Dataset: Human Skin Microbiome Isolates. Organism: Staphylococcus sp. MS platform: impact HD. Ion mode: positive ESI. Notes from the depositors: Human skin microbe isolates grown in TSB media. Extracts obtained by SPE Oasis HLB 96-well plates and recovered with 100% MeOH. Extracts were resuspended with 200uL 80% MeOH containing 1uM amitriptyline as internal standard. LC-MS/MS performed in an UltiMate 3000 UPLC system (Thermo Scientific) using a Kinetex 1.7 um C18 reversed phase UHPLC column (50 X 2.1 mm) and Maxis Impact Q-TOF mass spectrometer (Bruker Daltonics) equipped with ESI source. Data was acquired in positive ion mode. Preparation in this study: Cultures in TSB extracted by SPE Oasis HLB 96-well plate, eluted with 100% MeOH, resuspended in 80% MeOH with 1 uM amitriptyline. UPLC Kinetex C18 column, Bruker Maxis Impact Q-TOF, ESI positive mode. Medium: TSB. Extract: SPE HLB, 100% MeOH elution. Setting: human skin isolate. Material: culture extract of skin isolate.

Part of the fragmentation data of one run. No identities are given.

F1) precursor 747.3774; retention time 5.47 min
[747.3768, 100] [211.0618, 4]
[195.0653, 3] [691.3154, 3]
[537.2988, 3] [568.2831, 3]
[730.3761, 2] [517.2719, 2]
[518.2823, 2] [353.1492, 2]
[489.2795, 1] [569.2900, 1]
[692.3148, 1] [520.2977, 1]

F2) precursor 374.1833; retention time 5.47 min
[358.1706, 100] [374.1832, 77]
[358.6725, 59] [365.6821, 55]
[366.1826, 26] [349.6685, 23]
[359.1716, 20] [149.0745, 17]
[366.6810, 15] [344.6569, 15]
[346.1496, 13] [148.0656, 11]
[344.1566, 10] [330.1360, 10]

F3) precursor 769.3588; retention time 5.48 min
[769.3586, 100] [752.3508, 20]
[751.3485, 10] [753.3488, 9]
[558.2784, 7] [556.2584, 6]
[574.2739, 6] [427.1438, 6]
[559.2748, 5] [754.3507, 4]
[575.2752, 4] [515.2139, 2]
[540.2631, 2] [590.2762, 2]

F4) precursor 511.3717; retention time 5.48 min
[252.0728, 100] [206.0633, 74]
[224.0756, 64] [234.0605, 57]
[178.0653, 57] [311.2838, 43]
[341.2968, 30] [364.2046, 29]
[509.3116, 25] [163.0536, 20]
[161.0378, 19] [253.0765, 17]
[207.0639, 16] [342.2968, 12]

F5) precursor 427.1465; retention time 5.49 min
[427.1452, 100] [309.2686, 13]
[310.2683, 5] [324.3156, 2]
[171.0413, 2] [86.0652, 2]
[130.9761, 2] [135.0923, 1]

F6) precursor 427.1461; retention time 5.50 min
[427.1462, 100] [309.2679, 18]
[310.2702, 4] [171.0428, 4]
[311.2845, 2] [105.0056, 2]
[261.1141, 2] [324.3138, 2]
[148.9882, 1]

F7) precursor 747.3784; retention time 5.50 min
[747.3751, 100] [311.2831, 4]
[195.0629, 4] [730.3735, 3]
[568.2849, 3] [692.3249, 3]
[691.3181, 3] [211.0628, 3]
[537.2972, 2] [353.1487, 2]
[315.0956, 2] [517.2850, 2]
[489.2723, 2] [569.2877, 2]

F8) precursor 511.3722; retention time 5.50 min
[311.2848, 100] [252.0714, 68]
[206.0626, 65] [224.0758, 46]
[178.0651, 45] [234.0605, 43]
[312.2858, 23] [509.3110, 20]
[253.0732, 13] [364.2010, 12]
[207.0668, 12] [163.0527, 10]
[161.0373, 10] [341.2962, 7]

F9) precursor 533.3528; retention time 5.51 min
[533.3533, 100] [311.2833, 56]
[421.2258, 14] [312.2874, 11]
[408.3428, 6] [102.0631, 5]
[404.2011, 3] [422.2274, 3]
[155.0596, 2] [531.3320, 2]
[531.3805, 2] [176.9760, 1]
[531.2881, 1]

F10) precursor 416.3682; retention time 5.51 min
[297.2670, 100] [283.2515, 33]
[298.2717, 26] [284.2547, 10]
[416.3686, 8] [358.1888, 3]
[299.2742, 3] [119.0568, 2]
[136.9073, 1] [83.0568, 1]
[123.0166, 1]

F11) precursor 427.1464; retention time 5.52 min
[427.1464, 100] [309.2728, 4]
[310.2737, 2] [311.2877, 2]

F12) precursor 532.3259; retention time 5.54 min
[311.2832, 100] [421.2235, 50]
[312.2872, 29] [532.3227, 21]
[404.2002, 11] [437.1899, 11]
[341.2998, 6] [229.1368, 5]
[422.2166, 5] [406.2213, 5]
[529.2854, 5]
